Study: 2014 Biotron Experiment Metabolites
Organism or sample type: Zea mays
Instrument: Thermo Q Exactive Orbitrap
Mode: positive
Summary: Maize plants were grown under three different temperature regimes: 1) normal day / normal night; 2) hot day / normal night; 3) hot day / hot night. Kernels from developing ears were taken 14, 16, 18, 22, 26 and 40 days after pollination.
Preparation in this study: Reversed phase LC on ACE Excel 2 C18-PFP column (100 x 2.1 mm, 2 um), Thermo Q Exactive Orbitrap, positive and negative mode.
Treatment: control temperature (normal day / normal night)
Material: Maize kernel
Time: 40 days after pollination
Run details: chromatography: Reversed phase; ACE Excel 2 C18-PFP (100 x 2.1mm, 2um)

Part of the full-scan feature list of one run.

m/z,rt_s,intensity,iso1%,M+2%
94.0288,1,3.1e5,-,-
85.0197,1,8.3e4,-,-
131.0484,2,1.3e5,-,-
135.1217,2,6.5e5,-,-
135.0627,3,6.1e5,-,-
119.0608,3,5.2e5,-,-
104.0373,3,4.3e5,-,-
159.0666,3,2.6e5,-,-
163.0888,3,2.0e5,-,-
200.0931,3,2.0e5,-,-
135.0376,3,6.2e5,-,-
123.0432,3,5.1e5,-,-
94.0292,3,3.0e5,-,-
203.1121,3,8.7e4,-,-
158.0589,3,7.4e4,-,-
81.0262,3,6.8e4,-,-
108.0565,4,1.0e6,-,-
113.0717,4,1.0e6,-,-
167.0936,4,1.0e6,-,-
121.0518,4,1.0e6,-,-
124.0514,4,9.5e5,-,-
97.0771,4,9.0e5,-,-
96.0566,4,6.2e5,-,-
115.0509,4,5.7e5,-,-
123.0933,4,5.6e5,-,-
136.0872,4,5.5e5,-,-
148.0875,4,4.5e5,-,-
84.0646,4,3.9e5,-,-
163.9913,5,4.7e5,-,-
222.0167,5,8.9e5,-,-
155.9909,5,8.4e5,-,-
201.9912,5,8.1e5,-,-
188.9789,5,7.5e5,-,-
142.9915,5,7.2e5,-,-
185.9836,5,7.2e5,-,-
143.9591,5,7.2e5,-,-
113.0074,5,7.1e5,-,-
98.5022,5,7.1e5,-,-
100.0118,5,4.9e5,-,-
209.9464,5,4.7e5,-,-
